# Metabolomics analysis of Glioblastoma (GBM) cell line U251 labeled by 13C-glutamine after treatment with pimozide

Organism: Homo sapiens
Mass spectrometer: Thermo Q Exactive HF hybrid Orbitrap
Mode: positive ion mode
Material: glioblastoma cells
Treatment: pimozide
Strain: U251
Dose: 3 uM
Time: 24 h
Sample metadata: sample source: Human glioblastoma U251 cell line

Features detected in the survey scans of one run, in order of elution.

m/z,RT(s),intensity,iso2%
272.955,420,1.6e5,-
147.076,420,1.0e6,-
197.054,420,5.1e5,-
294.033,420,5.0e5,-
348.005,420,4.1e5,-
175.072,420,3.8e5,-
153.090,420,3.1e5,-
132.102,420,1.7e5,-
400.018,421,1.4e6,-
646.026,421,1.1e6,-
151.090,421,8.8e5,-
524.069,421,5.7e5,-
661.475,421,3.8e5,-
533.130,421,3.6e5,-
176.079,421,3.5e5,-
535.993,421,2.9e5,-
263.040,421,2.9e5,-
453.159,421,1.4e6,-
550.010,421,1.3e6,-
451.127,421,1.3e6,-
592.055,421,1.0e6,-
632.010,421,8.8e5,-
660.042,421,7.0e5,-
468.005,421,6.2e5,-
505.099,421,4.3e5,-
587.101,421,4.2e5,-
699.994,421,4.2e5,-
634.487,421,3.7e5,-
601.116,421,3.7e5,-
796.013,421,3.1e5,-
600.495,421,2.9e5,-
552.486,421,2.0e5,-
669.103,421,1.9e5,-
91.980,421,7.9e5,-
617.994,421,4.4e5,-
521.146,421,3.9e5,-
277.056,421,3.4e5,-
338.990,421,3.4e5,-
78.399,421,3.4e5,-
331.027,421,3.0e5,-
259.027,421,2.8e5,-
154.097,421,1.7e5,-
519.114,421,7.8e5,-
345.043,421,4.1e5,-
198.061,421,3.8e5,-
641.494,421,3.2e5,-
781.997,421,3.2e5,-
279.062,421,1.9e5,-
714.011,421,5.4e5,-
134.063,421,5.0e5,-
728.027,421,4.5e5,-
593.486,421,3.3e5,-
69.228,421,3.0e5,-
61.955,421,2.1e5,-
627.480,422,2.5e5,-
174.984,422,3.9e5,-
265.111,422,2.6e5,-
642.925,422,2.6e5,-
324.974,422,4.2e5,-
697.942,422,3.5e5,-
61.957,422,3.2e5,-
826.909,422,5.0e5,-
188.999,422,3.4e5,-
82.026,422,2.7e5,-
730.890,422,2.2e5,-
854.937,422,3.7e5,-
615.940,422,3.4e5,-
629.956,422,3.2e5,-
588.955,422,2.9e5,-
812.893,422,2.6e5,-
555.964,422,6.9e5,-
541.951,422,5.4e5,-
488.978,422,2.9e5,-
650.980,423,1.0e6,-
772.936,423,9.0e5,-
664.996,423,3.2e5,-
800.969,423,2.9e5,-
705.951,423,2.7e5,-
595.965,423,2.6e5,-
638.920,423,2.2e5,-
732.982,423,2.4e5,-
840.921,423,6.1e5,-
515.006,423,5.7e5,-
569.980,423,4.6e5,-
724.928,423,3.2e5,-
581.949,423,2.9e5,-
738.943,423,2.4e5,-
583.996,423,2.2e5,-
765.926,423,2.2e5,-
731.937,423,2.1e5,-
337.988,423,1.1e6,-
270.002,423,7.5e5,-
663.950,423,3.4e5,-
112.112,423,3.3e5,-
649.934,423,3.3e5,-
420.992,423,2.3e5,-
310.958,423,2.2e5,-
718.967,424,7.1e5,-
656.942,424,4.4e5,-
717.920,424,2.5e5,-
